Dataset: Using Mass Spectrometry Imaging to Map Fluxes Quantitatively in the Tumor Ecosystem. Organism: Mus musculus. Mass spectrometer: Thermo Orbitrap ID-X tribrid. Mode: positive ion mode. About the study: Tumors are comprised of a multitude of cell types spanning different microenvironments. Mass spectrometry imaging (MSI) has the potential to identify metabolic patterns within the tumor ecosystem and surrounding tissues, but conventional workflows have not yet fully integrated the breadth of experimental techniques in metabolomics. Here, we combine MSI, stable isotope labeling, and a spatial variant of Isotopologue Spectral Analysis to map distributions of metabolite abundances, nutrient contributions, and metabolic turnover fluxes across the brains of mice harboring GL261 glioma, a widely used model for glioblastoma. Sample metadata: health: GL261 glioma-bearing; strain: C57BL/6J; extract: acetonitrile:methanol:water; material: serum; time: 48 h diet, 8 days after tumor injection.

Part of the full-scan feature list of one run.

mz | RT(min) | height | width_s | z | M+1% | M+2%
123.080 | 0.62 | 4.3e5 | 8 | - | - | -
100.076 | 0.62 | 4.3e5 | 8 | - | - | -
121.966 | 0.62 | 4.3e5 | 9 | - | - | -
233.915 | 0.62 | 2.7e5 | 11 | - | - | -
235.913 | 0.62 | 2.4e5 | 11 | - | - | -
74.096 | 0.62 | 1.9e5 | 11 | - | - | -
102.128 | 0.62 | 1.9e5 | 12 | - | - | -
97.065 | 0.62 | 1.9e5 | 8 | - | - | -
122.096 | 0.66 | 1.0e7 | 12 | 1 | 9 | -
144.982 | 0.66 | 3.4e6 | 8 | 1 | 3 | 45
92.037 | 0.66 | 1.3e6 | 10 | - | - | -
138.091 | 0.66 | 9.3e5 | 8 | - | - | -
91.029 | 0.66 | 3.1e5 | 10 | - | - | -
171.113 | 0.66 | 2.9e5 | 8 | - | - | -
150.091 | 0.66 | 2.2e5 | 8 | - | - | -
303.232 | 0.69 | 1.8e6 | 8 | 1 | 23 | 7
585.271 | 0.69 | 8.5e5 | 8 | - | - | -
492.324 | 0.69 | 3.2e5 | 8 | - | - | -
327.232 | 0.69 | 2.9e5 | 6 | - | - | -
721.507 | 0.72 | 2.1e5 | 6 | 1 | 48 | -
301.216 | 0.72 | 1.9e5 | 8 | - | - | -
531.408 | 0.72 | 1.8e5 | 8 | - | - | -
680.480 | 0.75 | 2.0e6 | 8 | 1 | 40 | 10
663.454 | 0.75 | 9.6e5 | 8 | 1 | 43 | -
832.584 | 0.75 | 7.8e5 | 12 | 1 | 83 | -
826.655 | 0.75 | 4.9e5 | 12 | 1 | 83 | 51
823.644 | 0.75 | 4.8e5 | 14 | - | - | -
821.638 | 0.75 | 3.5e5 | 12 | - | - | -
847.643 | 0.75 | 3.1e5 | 10 | - | - | -
843.631 | 0.75 | 2.7e5 | 10 | 1 | 78 | 87
793.606 | 0.75 | 2.2e5 | 12 | - | - | -
758.569 | 0.79 | 1.6e7 | 14 | 1 | 76 | 56
761.580 | 0.79 | 1.4e7 | 12 | 1 | 48 | 21
786.600 | 0.79 | 1.2e7 | 14 | 1 | 75 | 55
789.610 | 0.79 | 1.0e7 | 14 | 1 | 51 | 28
782.569 | 0.79 | 6.0e6 | 14 | 1 | 75 | -
809.580 | 0.79 | 5.2e6 | 12 | 1 | 42 | 19
806.569 | 0.79 | 5.1e6 | 14 | - | - | -
785.582 | 0.79 | 5.0e6 | 12 | - | - | -
784.581 | 0.79 | 4.6e6 | 12 | - | - | -
807.573 | 0.79 | 4.6e6 | 12 | - | - | -
813.611 | 0.79 | 4.4e6 | 12 | 1 | 62 | 40
810.600 | 0.79 | 4.3e6 | 12 | 1 | 77 | 75
808.577 | 0.79 | 3.8e6 | 14 | - | - | -
837.610 | 0.79 | 2.4e6 | 12 | 1 | 59 | 43
835.602 | 0.79 | 2.0e6 | 12 | - | - | -
834.599 | 0.79 | 2.0e6 | 12 | - | - | -
836.606 | 0.79 | 1.8e6 | 12 | - | - | -
765.594 | 0.79 | 1.4e6 | 12 | - | - | -
770.610 | 0.79 | 1.4e6 | 14 | - | - | -
772.617 | 0.79 | 1.4e6 | 14 | - | - | -
771.614 | 0.79 | 1.3e6 | 12 | - | - | -
766.597 | 0.79 | 1.2e6 | 14 | - | - | -
767.600 | 0.79 | 1.1e6 | 12 | - | - | -
773.620 | 0.79 | 1.1e6 | 16 | 1 | 79 | 62
769.607 | 0.79 | 1.1e6 | 14 | - | - | -
800.648 | 0.79 | 1.1e6 | 14 | - | - | -
768.604 | 0.79 | 1.0e6 | 12 | - | - | -
801.651 | 0.79 | 1.0e6 | 14 | - | - | -
802.654 | 0.79 | 9.6e5 | 14 | 1 | 75 | 53
799.644 | 0.79 | 9.4e5 | 14 | - | - | -
796.634 | 0.79 | 8.8e5 | 12 | - | - | -
798.641 | 0.79 | 8.7e5 | 14 | - | - | -
797.638 | 0.79 | 8.2e5 | 14 | - | - | -
795.631 | 0.79 | 7.6e5 | 16 | - | - | -
756.554 | 0.79 | 6.9e5 | 14 | - | - | -
824.648 | 0.79 | 5.6e5 | 12 | - | - | -
757.558 | 0.79 | 5.4e5 | 12 | - | - | -
825.651 | 0.79 | 5.3e5 | 12 | - | - | -
780.554 | 0.79 | 5.2e5 | 14 | 1 | 77 | -
820.616 | 0.79 | 5.0e5 | 14 | - | - | -
818.608 | 0.79 | 5.0e5 | 14 | - | - | -
794.608 | 0.79 | 5.0e5 | 14 | 1 | 78 | -
819.612 | 0.79 | 4.8e5 | 12 | - | - | -
822.641 | 0.79 | 4.6e5 | 10 | - | - | -
821.620 | 0.79 | 4.5e5 | 14 | 1 | 74 | 50
84.286 | 0.79 | 4.2e5 | 10 | - | - | -
819.632 | 0.79 | 4.1e5 | 12 | - | - | -
772.585 | 0.79 | 3.6e5 | 14 | 1 | 64 | 40
796.616 | 0.79 | 3.5e5 | 10 | - | - | -
820.635 | 0.79 | 3.5e5 | 12 | - | - | -
797.619 | 0.79 | 3.3e5 | 10 | 1 | 65 | 45
84.398 | 0.79 | 3.2e5 | 8 | - | - | -
817.606 | 0.79 | 3.1e5 | 12 | - | - | -
848.648 | 0.79 | 2.9e5 | 14 | - | - | -
846.640 | 0.79 | 2.9e5 | 10 | - | - | -
849.651 | 0.79 | 2.8e5 | 10 | - | - | -
816.602 | 0.79 | 2.6e5 | 12 | - | - | -
850.654 | 0.79 | 2.6e5 | 12 | 1 | 68 | 60
84.509 | 0.79 | 2.5e5 | 8 | - | - | -
87.735 | 0.79 | 2.5e5 | 8 | - | - | -
814.596 | 0.79 | 2.4e5 | 12 | - | - | -
830.569 | 0.79 | 2.3e5 | 10 | - | - | -
831.572 | 0.79 | 2.3e5 | 10 | - | - | -
87.511 | 0.79 | 2.1e5 | 8 | - | - | -
792.603 | 0.79 | 1.8e5 | 10 | - | - | -
415.212 | 0.82 | 1.3e7 | 14 | 1 | 27 | 3
473.265 | 0.82 | 1.1e6 | 12 | 1 | 28 | -
460.269 | 0.82 | 9.1e5 | 10 | 1 | 30 | -
84.285 | 0.82 | 5.3e5 | 12 | - | - | -
281.138 | 0.82 | 5.0e5 | 10 | 1 | 19 | -
84.620 | 0.82 | 4.0e5 | 12 | - | - | -
87.400 | 0.82 | 4.0e5 | 10 | - | - | -
84.397 | 0.82 | 3.9e5 | 10 | - | - | -
734.569 | 0.82 | 3.8e5 | 14 | 1 | 48 | 31
87.734 | 0.82 | 2.9e5 | 10 | - | - | -
87.511 | 0.82 | 2.8e5 | 10 | - | - | -
775.595 | 0.82 | 2.7e5 | 12 | 1 | 47 | -
84.508 | 0.82 | 2.7e5 | 10 | - | - | -
813.683 | 0.82 | 2.5e5 | 14 | 1 | 57 | 38
135.080 | 0.82 | 2.4e5 | 12 | - | - | -
87.623 | 0.82 | 2.1e5 | 10 | - | - | -
84.731 | 0.82 | 2.0e5 | 10 | - | - | -
432.238 | 0.85 | 6.2e6 | 14 | 1 | 25 | 3
122.096 | 0.85 | 4.7e6 | 6 | - | - | -
119.085 | 0.85 | 9.7e5 | 10 | 1 | 9 | -
703.575 | 0.85 | 8.2e5 | 19 | 1 | 57 | 24
249.206 | 0.85 | 2.8e5 | 10 | - | - | -
701.559 | 0.85 | 2.2e5 | 18 | 1 | 45 | -
244.227 | 0.88 | 2.3e5 | 10 | - | - | -
502.293 | 0.92 | 4.8e5 | 14 | 1 | 44 | -
526.293 | 0.92 | 4.2e5 | 14 | 1 | 56 | -
529.303 | 0.92 | 2.9e5 | 16 | 1 | 46 | -
505.303 | 0.92 | 2.1e5 | 16 | 1 | 48 | -
528.300 | 0.92 | 2.1e5 | 12 | - | - | -
524.371 | 0.95 | 2.1e7 | 14 | 1 | 49 | -
527.381 | 0.95 | 1.6e7 | 16 | 1 | 40 | 27
544.340 | 0.95 | 1.4e7 | 14 | 1 | 57 | -
526.378 | 0.95 | 9.4e6 | 16 | - | - | -
547.350 | 0.95 | 9.1e6 | 14 | 1 | 30 | 13
568.340 | 0.95 | 7.6e6 | 14 | - | - | -
522.355 | 0.95 | 6.8e6 | 16 | - | - | -
571.350 | 0.95 | 6.4e6 | 14 | 1 | 36 | 16
569.343 | 0.95 | 5.4e6 | 14 | - | - | -
570.346 | 0.95 | 3.9e6 | 14 | - | - | -
530.391 | 0.95 | 2.5e6 | 16 | - | - | -
531.394 | 0.95 | 2.0e6 | 16 | - | - | -
540.425 | 0.95 | 1.8e6 | 14 | - | - | -
537.415 | 0.95 | 1.8e6 | 16 | - | - | -
536.411 | 0.95 | 1.8e6 | 14 | - | - | -
539.421 | 0.95 | 1.7e6 | 16 | - | - | -
533.401 | 0.95 | 1.7e6 | 14 | - | - | -
532.398 | 0.95 | 1.6e6 | 14 | - | - | -
535.408 | 0.95 | 1.6e6 | 14 | - | - | -
534.405 | 0.95 | 1.5e6 | 16 | - | - | -
549.365 | 0.95 | 1.1e6 | 14 | 1 | 40 | 22
546.355 | 0.95 | 1.1e6 | 14 | - | - | -
216.196 | 0.95 | 9.0e5 | 12 | 1 | 16 | -
542.431 | 0.95 | 7.9e5 | 12 | - | - | -
426.358 | 0.95 | 6.3e5 | 14 | 1 | 23 | -
543.435 | 0.95 | 4.7e5 | 16 | 1 | 44 | 21
198.185 | 0.95 | 4.6e5 | 12 | - | - | -
511.359 | 0.95 | 4.3e5 | 12 | - | - | -
288.290 | 0.95 | 4.1e5 | 16 | 1 | 25 | -
424.342 | 0.95 | 4.0e5 | 14 | 1 | 25 | -
520.362 | 0.95 | 2.9e5 | 12 | - | - | -
512.362 | 0.95 | 2.5e5 | 14 | - | - | -
538.387 | 0.95 | 2.1e5 | 14 | 1 | 57 | -
520.340 | 0.98 | 4.7e7 | 14 | 1 | 53 | 26
523.350 | 0.98 | 2.8e7 | 14 | 1 | 25 | 3
546.346 | 0.98 | 5.1e6 | 16 | - | - | -
525.365 | 0.98 | 4.8e6 | 14 | - | - | -
504.367 | 0.98 | 3.0e6 | 14 | - | - | -
538.418 | 0.98 | 1.9e6 | 16 | - | - | -
541.428 | 0.98 | 1.3e6 | 16 | - | - | -
510.356 | 0.98 | 7.6e5 | 14 | - | - | -
478.293 | 0.98 | 6.9e5 | 14 | 1 | 39 | 25
400.342 | 0.98 | 5.4e5 | 12 | 1 | 24 | -
513.366 | 0.98 | 4.7e5 | 14 | 1 | 35 | -
184.073 | 0.98 | 4.3e5 | 16 | - | - | -
482.324 | 0.98 | 3.5e5 | 14 | 1 | 48 | -
496.362 | 0.98 | 2.9e5 | 12 | - | - | -
499.371 | 0.98 | 2.4e5 | 8 | - | - | -
173.409 | 0.98 | 2.4e5 | 19 | - | - | -
481.303 | 0.98 | 2.2e5 | 14 | 1 | 23 | -
398.327 | 0.98 | 2.0e5 | 12 | - | - | -
496.340 | 1.01 | 4.4e7 | 14 | 1 | 53 | -
499.350 | 1.01 | 3.2e7 | 14 | 1 | 38 | 20
498.346 | 1.01 | 1.8e7 | 14 | - | - | -
122.096 | 1.01 | 5.7e6 | 22 | - | - | -
502.360 | 1.01 | 4.1e6 | 14 | - | - | -
503.363 | 1.01 | 3.6e6 | 14 | - | - | -
508.380 | 1.01 | 3.5e6 | 14 | - | - | -
510.387 | 1.01 | 3.4e6 | 14 | - | - | -
509.383 | 1.01 | 3.3e6 | 14 | - | - | -
507.377 | 1.01 | 3.0e6 | 14 | - | - | -
505.370 | 1.01 | 3.0e6 | 14 | - | - | -
506.373 | 1.01 | 2.9e6 | 14 | - | - | -
511.390 | 1.01 | 2.8e6 | 14 | - | - | -
512.393 | 1.01 | 2.2e6 | 14 | - | - | -
494.324 | 1.01 | 1.9e6 | 12 | - | - | -
513.397 | 1.01 | 1.7e6 | 14 | 1 | 42 | 29
495.328 | 1.01 | 1.1e6 | 12 | - | - | -
518.324 | 1.01 | 9.3e5 | 14 | 1 | 51 | 28
542.324 | 1.01 | 6.8e5 | 18 | 1 | 57 | -
482.361 | 1.01 | 3.8e5 | 12 | 1 | 34 | -
239.149 | 1.05 | 5.8e5 | 6 | - | - | -
468.309 | 1.05 | 3.7e5 | 8 | - | - | -
471.319 | 1.05 | 3.0e5 | 10 | 1 | 35 | -
485.334 | 1.05 | 2.9e5 | 12 | 1 | 22 | -
496.318 | 1.05 | 2.5e5 | 14 | - | - | -
370.295 | 1.05 | 2.2e5 | 10 | - | - | -
453.344 | 1.05 | 2.2e5 | 10 | - | - | -
469.312 | 1.05 | 2.1e5 | 8 | - | - | -
195.123 | 1.08 | 5.6e6 | 12 | - | - | -
233.150 | 1.08 | 1.4e6 | 6 | - | - | -
227.175 | 1.08 | 1.2e6 | 8 | 1 | 11 | -
138.091 | 1.08 | 1.2e6 | 8 | - | - | -
89.060 | 1.08 | 9.4e5 | 8 | - | - | -
457.181 | 1.08 | 7.7e5 | 6 | - | - | -
124.087 | 1.08 | 3.9e5 | 8 | - | - | -
259.165 | 1.08 | 3.8e5 | 12 | - | - | -
133.086 | 1.08 | 3.8e5 | 6 | - | - | -
234.206 | 1.08 | 2.8e5 | 6 | - | - | -
232.191 | 1.08 | 2.7e5 | 8 | - | - | -
116.071 | 1.08 | 2.0e5 | 8 | - | - | -
380.256 | 1.08 | 2.0e5 | 8 | - | - | -
163.123 | 1.08 | 1.8e5 | 8 | - | - | -
144.982 | 1.11 | 4.9e6 | 14 | 1 | 3 | 45
114.091 | 1.11 | 1.8e6 | 12 | - | - | -
233.915 | 1.11 | 1.3e6 | 8 | - | - | -
235.913 | 1.11 | 1.2e6 | 8 | 1 | 6 | 20
190.107 | 1.11 | 5.6e5 | 6 | - | - | -
121.966 | 1.11 | 3.6e5 | 12 | - | - | -
128.071 | 1.11 | 3.4e5 | 30 | - | - | -
212.095 | 1.14 | 2.0e6 | 14 | 1 | 7 | -
171.113 | 1.14 | 1.3e6 | 14 | 1 | 7 | -
104.071 | 1.14 | 2.7e5 | 16 | - | - | -
194.085 | 1.14 | 2.4e5 | 14 | - | - | -
150.112 | 1.14 | 2.0e5 | 20 | - | - | -
146.081 | 1.31 | 3.4e5 | 33 | 1 | 5 | -
168.069 | 1.31 | 1.9e5 | 22 | - | - | -
123.055 | 1.35 | 1.1e6 | 18 | 1 | 6 | -
153.066 | 1.35 | 2.4e5 | 14 | 1 | 9 | 8
154.050 | 1.35 | 1.8e5 | 14 | - | - | -
130.086 | 1.38 | 5.7e5 | 16 | - | - | -
148.097 | 1.38 | 2.7e5 | 12 | - | - | -
218.211 | 1.49 | 1.2e6 | 14 | - | - | -
138.091 | 1.49 | 1.1e6 | 12 | - | - | -
123.080 | 1.49 | 3.1e5 | 29 | - | - | -
150.091 | 1.52 | 2.2e5 | 14 | - | - | -
122.096 | 1.55 | 4.9e7 | 8 | 1 | 9 | -
122.096 | 1.62 | 6.8e7 | 6 | 1 | 7 | -
108.081 | 1.62 | 8.2e5 | 8 | - | - | -
180.138 | 1.62 | 2.3e5 | 46 | 1 | 13 | -
178.123 | 1.62 | 2.0e5 | 42 | 1 | 14 | -
122.096 | 1.65 | 7.1e7 | 10 | 1 | 0 | -
150.091 | 1.65 | 8.5e5 | 8 | - | - | -
144.982 | 1.69 | 2.2e6 | 46 | - | - | -
122.093 | 1.69 | 2.5e5 | 14 | - | - | -
123.093 | 1.69 | 2.2e5 | 16 | 1 | 14 | -
122.092 | 1.69 | 1.8e5 | 12 | - | - | -
520.340 | 1.72 | 1.0e7 | 14 | 1 | 53 | 27
123.100 | 1.72 | 7.6e6 | 16 | 1 | 3 | -
523.350 | 1.72 | 6.2e6 | 14 | 1 | 25 | 3
138.091 | 1.72 | 1.8e6 | 18 | 1 | 8 | -
108.081 | 1.72 | 8.0e5 | 12 | 1 | 8 | -
80.049 | 1.72 | 6.4e5 | 22 | 1 | 5 | -
136.112 | 1.72 | 4.6e5 | 18 | 1 | 10 | -
518.323 | 1.72 | 2.7e5 | 16 | 1 | 49 | 20
526.369 | 1.72 | 1.9e5 | 10 | - | - | -
122.096 | 1.75 | 8.1e7 | 10 | 1 | 0 | -
496.340 | 1.75 | 1.3e7 | 12 | - | - | -
499.350 | 1.75 | 9.8e6 | 12 | 1 | 35 | 19
497.343 | 1.75 | 7.2e6 | 12 | - | - | -
498.346 | 1.75 | 5.1e6 | 12 | - | - | -
502.360 | 1.75 | 1.2e6 | 12 | - | - | -
503.363 | 1.75 | 1.1e6 | 12 | - | - | -
246.243 | 1.75 | 1.0e6 | 16 | 1 | 14 | -
510.387 | 1.75 | 1.0e6 | 12 | - | - | -
509.383 | 1.75 | 9.6e5 | 12 | - | - | -
508.380 | 1.75 | 9.6e5 | 12 | - | - | -
506.373 | 1.75 | 9.2e5 | 12 | - | - | -
505.370 | 1.75 | 9.1e5 | 12 | - | - | -
504.367 | 1.75 | 9.0e5 | 12 | - | - | -
507.377 | 1.75 | 8.3e5 | 12 | - | - | -
511.390 | 1.75 | 7.9e5 | 12 | - | - | -
512.393 | 1.75 | 6.5e5 | 12 | - | - | -
494.324 | 1.75 | 6.4e5 | 10 | 1 | 47 | -
513.397 | 1.75 | 4.6e5 | 12 | 1 | 36 | 28
478.293 | 1.75 | 4.4e5 | 12 | 1 | 31 | 17
121.089 | 1.75 | 4.0e5 | 16 | - | - | -
453.344 | 1.75 | 3.4e5 | 14 | 1 | 35 | -
482.361 | 1.75 | 2.0e5 | 10 | 1 | 24 | -
124.076 | 1.75 | 1.8e5 | 91 | - | - | -
218.211 | 1.78 | 6.1e7 | 10 | 1 | 13 | 1
227.175 | 1.78 | 1.2e6 | 12 | 1 | 11 | -
124.087 | 1.78 | 1.1e6 | 8 | - | - | -
100.076 | 1.78 | 7.8e5 | 22 | 1 | 5 | -
118.065 | 1.78 | 2.7e5 | 32 | 1 | 10 | -
457.181 | 1.78 | 2.7e5 | 8 | - | - | -
106.065 | 1.78 | 2.4e5 | 14 | - | - | -
219.209 | 1.78 | 2.3e5 | 8 | - | - | -
152.071 | 1.78 | 2.2e5 | 97 | - | - | -
435.199 | 1.78 | 2.0e5 | 6 | - | - | -
130.086 | 1.82 | 8.2e6 | 8 | 1 | 5 | -
148.097 | 1.82 | 4.5e6 | 8 | - | - | -
134.060 | 1.82 | 4.3e6 | 6 | - | - | -
153.066 | 1.82 | 4.1e6 | 8 | 1 | 9 | -
123.055 | 1.82 | 3.8e6 | 8 | - | - | -
154.050 | 1.82 | 3.2e6 | 8 | - | - | -
146.027 | 1.82 | 7.9e5 | 6 | - | - | -
112.076 | 1.82 | 5.4e5 | 8 | - | - | -
150.055 | 1.82 | 2.7e5 | 6 | - | - | -
274.183 | 1.82 | 2.5e5 | 6 | - | - | -
86.060 | 1.82 | 2.4e5 | 10 | - | - | -
168.066 | 1.82 | 2.3e5 | 10 | - | - | -
300.199 | 1.82 | 2.3e5 | 8 | - | - | -
100.022 | 1.82 | 2.2e5 | 6 | - | - | -
79.042 | 1.85 | 4.2e5 | 169 | - | - | -
81.045 | 1.85 | 3.4e5 | 220 | - | - | -
260.186 | 1.85 | 2.1e5 | 8 | - | - | -
220.118 | 1.88 | 2.0e6 | 14 | 1 | 9 | -
246.170 | 2.12 | 4.7e5 | 18 | 1 | 11 | -
122.096 | 2.25 | 8.0e6 | 18 | - | - | -
141.066 | 2.32 | 4.5e5 | 15 | 1 | 7 | -
95.060 | 2.32 | 2.1e5 | 17 | 1 | 7 | -
122.096 | 2.43 | 8.5e6 | 8 | - | - | -
214.253 | 2.43 | 2.0e5 | 31 | 1 | 12 | -
122.096 | 2.54 | 8.5e6 | 9 | - | - | -
232.154 | 2.54 | 1.6e6 | 17 | 1 | 16 | 15
139.050 | 2.54 | 5.4e5 | 13 | 1 | 5 | -
144.982 | 2.61 | 2.1e6 | 30 | - | - | -
268.104 | 2.61 | 2.7e5 | 15 | 1 | 11 | -
114.066 | 2.64 | 1.5e6 | 6 | - | - | -
168.069 | 2.75 | 1.9e5 | 62 | - | - | -
114.066 | 2.82 | 1.3e7 | 15 | 1 | 6 | 1
114.066 | 2.86 | 1.2e7 | 15 | - | - | -
126.066 | 2.96 | 2.3e5 | 15 | 1 | 15 | 10
206.045 | 2.96 | 2.1e5 | 13 | 1 | 8 | -
144.982 | 3.00 | 2.3e6 | 19 | - | - | -
198.087 | 3.00 | 3.3e5 | 15 | 1 | 10 | 13
233.915 | 3.00 | 2.9e5 | 61 | 1 | 4 | 88
166.072 | 3.00 | 2.9e5 | 13 | - | - | -
122.096 | 3.07 | 8.5e6 | 40 | - | - | -
137.046 | 3.07 | 4.5e6 | 6 | - | - | -
138.049 | 3.11 | 9.9e5 | 6 | - | - | -
122.096 | 3.14 | 8.3e6 | 11 | - | - | -
139.052 | 3.14 | 3.7e5 | 6 | - | - | -
137.046 | 3.25 | 2.2e7 | 19 | 1 | 12 | 3
159.028 | 3.25 | 5.6e5 | 19 | 1 | 9 | 2
138.043 | 3.25 | 3.1e5 | 19 | 1 | 10 | -
140.056 | 3.25 | 2.5e5 | 19 | - | - | -
218.139 | 3.28 | 1.2e6 | 27 | - | - | -
219.142 | 3.28 | 3.7e5 | 27 | - | - | -
273.084 | 3.28 | 3.1e5 | 15 | 1 | 19 | 5
220.145 | 3.28 | 2.0e5 | 27 | - | - | -
188.201 | 3.32 | 6.9e5 | 15 | 1 | 9 | -
229.155 | 3.32 | 4.2e5 | 25 | 1 | 9 | -
120.081 | 3.35 | 5.0e5 | 6 | - | - | -
226.082 | 3.35 | 2.5e5 | 15 | 1 | 9 | -
76.076 | 3.39 | 1.3e6 | 8 | - | - | -
202.217 | 3.39 | 3.3e5 | 21 | 1 | 11 | -
112.051 | 3.39 | 2.9e5 | 17 | - | - | -
118.065 | 3.42 | 7.8e5 | 6 | - | - | -
103.054 | 3.42 | 7.4e5 | 6 | - | - | -
195.097 | 3.42 | 2.2e5 | 15 | - | - | -
171.113 | 3.46 | 5.7e5 | 36 | 1 | 8 | -
218.133 | 3.46 | 4.0e5 | 10 | - | - | -
104.071 | 3.46 | 2.8e5 | 36 | 1 | 4 | -
233.915 | 3.49 | 3.0e5 | 17 | 1 | 5 | 89
426.218 | 3.49 | 2.5e5 | 10 | - | - | -
120.081 | 3.56 | 2.6e7 | 8 | 1 | 9 | -
118.065 | 3.56 | 3.7e6 | 8 | 1 | 7 | 1
121.084 | 3.56 | 2.4e6 | 10 | 1 | 3 | 11
131.049 | 3.56 | 4.0e5 | 17 | 1 | 8 | -
144.102 | 3.56 | 2.8e5 | 19 | 1 | 6 | -
120.081 | 3.60 | 2.6e7 | 19 | 1 | 8 | -
166.086 | 3.60 | 2.2e7 | 19 | 1 | 10 | -
76.076 | 3.60 | 9.2e6 | 8 | 1 | 4 | -
103.054 | 3.60 | 4.6e6 | 15 | 1 | 8 | -
91.054 | 3.60 | 7.3e5 | 19 | 1 | 4 | 3
149.060 | 3.60 | 3.5e5 | 17 | 1 | 8 | -
102.046 | 3.60 | 3.2e5 | 17 | 1 | 6 | -
118.065 | 3.63 | 3.8e6 | 10 | 1 | 6 | 1
76.076 | 3.67 | 1.1e7 | 15 | - | - | -
151.144 | 3.67 | 7.3e5 | 13 | 1 | 5 | -
76.076 | 3.70 | 7.4e6 | 8 | - | - | -
118.086 | 3.74 | 1.1e6 | 6 | - | - | -
120.081 | 3.77 | 9.7e6 | 6 | - | - | -
118.086 | 3.81 | 6.6e6 | 6 | - | - | -
122.096 | 3.81 | 6.5e6 | 33 | - | - | -
113.054 | 3.81 | 5.0e5 | 15 | - | - | -
79.042 | 3.81 | 3.3e5 | 38 | - | - | -
114.057 | 3.81 | 3.2e5 | 15 | - | - | -
115.061 | 3.81 | 2.3e5 | 13 | - | - | -
112.051 | 3.84 | 2.2e6 | 15 | - | - | -
130.159 | 3.84 | 6.6e5 | 191 | - | - | -
332.331 | 3.84 | 2.3e5 | 69 | - | - | -
122.096 | 3.88 | 5.4e6 | 8 | - | - | -
153.041 | 3.91 | 5.4e5 | 13 | 1 | 9 | -
262.165 | 3.91 | 2.8e5 | 19 | 1 | 13 | -
118.086 | 3.95 | 1.2e8 | 13 | 1 | 7 | -
118.082 | 3.98 | 3.1e5 | 8 | - | - | -
140.068 | 3.98 | 3.0e5 | 13 | 1 | 5 | -
85.028 | 4.02 | 1.9e6 | 8 | - | - | -
118.088 | 4.02 | 1.2e6 | 15 | 1 | 2 | 2
86.096 | 4.05 | 3.5e6 | 8 | - | - | -
235.165 | 4.05 | 2.2e6 | 10 | 1 | 12 | 1
119.083 | 4.05 | 4.6e5 | 16 | 1 | 6 | -
